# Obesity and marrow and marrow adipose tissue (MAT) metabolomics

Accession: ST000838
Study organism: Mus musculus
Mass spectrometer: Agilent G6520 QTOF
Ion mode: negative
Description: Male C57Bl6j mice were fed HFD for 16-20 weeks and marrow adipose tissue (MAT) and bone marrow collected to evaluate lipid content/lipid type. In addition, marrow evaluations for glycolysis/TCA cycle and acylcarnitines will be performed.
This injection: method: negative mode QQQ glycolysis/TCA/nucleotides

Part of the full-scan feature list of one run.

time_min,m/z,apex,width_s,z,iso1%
4.35,246.010,8.4e3,25,-,-
4.41,248.975,2.6e4,169,-,-
4.43,217.088,5.9e3,50,-,-
4.48,117.057,2.0e4,23,-,-
4.50,347.246,5.0e3,18,1,22
4.55,391.288,8.7e3,84,1,30
4.61,170.075,5.1e3,47,-,-
4.76,247.043,6.9e3,144,-,-
4.83,180.068,5.6e4,57,1,11
4.83,263.107,2.5e4,18,1,15
4.88,131.083,1.6e4,54,1,11
4.91,174.090,2.4e4,55,-,-
5.04,103.041,1.1e4,24,-,-
5.06,464.305,5.3e3,26,-,-
5.18,175.045,7.5e3,68,-,-
5.18,508.290,5.8e3,44,-,-
5.24,124.009,3.8e4,40,-,-
5.26,127.052,1.0e4,45,-,-
5.29,118.052,2.4e4,95,-,-
5.34,145.063,1.4e5,45,1,7
5.36,135.046,9.2e3,62,-,-
5.51,203.022,1.7e4,54,1,8
5.58,205.020,6.0e3,55,-,-
5.61,181.968,6.1e3,56,-,-
5.89,187.044,5.2e4,24,-,-
5.89,178.052,1.2e4,96,-,-
5.92,186.047,1.3e4,24,-,-
6.11,121.031,1.2e4,86,1,11
6.19,141.019,1.3e4,56,-,-
6.32,116.974,8.6e3,63,-,-
6.50,250.837,4.9e3,72,-,-
6.85,881.372,6.8e3,63,-,-
6.87,736.471,1.4e4,68,1,48
6.87,740.465,5.7e3,66,-,-
6.87,1001.284,5.0e3,65,-,-
6.87,880.376,4.9e3,68,-,-
6.88,912.347,9.8e3,65,-,-
6.88,884.366,6.3e3,64,1,73
6.88,969.309,6.1e3,66,-,-
6.88,1148.179,5.8e3,54,-,-
6.90,850.395,6.8e3,59,1,84
6.90,999.288,6.1e3,61,-,-
6.90,797.427,6.0e3,61,-,-
6.90,1087.226,5.5e3,66,-,-
6.90,1090.219,4.9e3,62,-,-
6.90,1116.206,4.8e3,62,1,91
6.92,680.509,1.2e4,61,1,29
6.92,765.451,9.4e3,59,-,-
6.92,679.511,7.9e3,53,-,-
6.92,822.414,6.3e3,53,-,-
6.92,941.327,6.0e3,56,-,-
6.93,794.430,3.0e4,63,1,32
6.93,792.433,2.1e4,62,1,34
6.93,504.634,1.9e4,61,-,-
6.93,616.558,9.3e3,58,-,-
6.93,790.437,8.9e3,65,-,-
6.93,824.410,8.5e3,63,-,-
6.93,883.368,7.6e3,64,-,-
6.93,650.532,7.5e3,56,-,-
6.93,911.350,7.1e3,64,-,-
6.93,971.305,6.2e3,64,-,-
6.93,646.539,5.0e3,61,-,-
6.95,620.553,1.7e4,61,1,27
6.95,1028.264,1.3e4,56,-,-
6.95,734.475,1.0e4,66,1,63
6.95,1146.182,7.9e3,58,-,-
6.95,823.412,7.8e3,64,-,-
6.95,764.453,7.3e3,61,-,-
6.95,1057.247,5.3e3,57,1,97
6.97,442.681,1.8e4,60,-,-
6.97,1088.222,7.8e3,62,1,51
6.97,767.448,6.7e3,57,1,74
6.97,674.519,6.7e3,63,-,-
6.97,855.386,6.2e3,59,-,-
6.98,92.929,3.4e4,81,-,-
6.98,852.390,1.2e4,62,1,63
6.98,738.468,1.1e4,64,-,-
6.98,825.408,7.9e3,64,1,73
6.98,766.450,7.9e3,59,-,-
6.98,1144.188,6.6e3,60,1,93
6.98,1027.268,4.7e3,56,-,-
7.00,796.427,2.6e4,64,-,-
7.00,326.763,2.1e4,59,-,-
7.00,1030.261,1.1e4,59,-,-
7.00,1086.227,8.7e3,57,-,-
7.00,942.325,5.7e3,55,-,-
7.00,1115.209,4.7e3,60,-,-
7.02,558.599,2.0e4,58,-,-
7.02,618.555,1.7e4,60,-,-
7.02,970.305,1.2e4,63,-,-
7.02,648.535,9.0e3,61,-,-
7.02,330.757,7.6e3,59,-,-
7.02,1032.258,7.1e3,59,-,-
7.02,856.384,7.0e3,57,-,-
7.02,440.684,7.0e3,58,-,-
7.02,1000.285,6.1e3,61,-,-
7.03,798.424,1.6e4,61,1,14
7.03,446.675,1.4e4,59,-,-
7.03,386.719,1.0e4,63,-,-
7.03,968.309,9.9e3,63,-,-
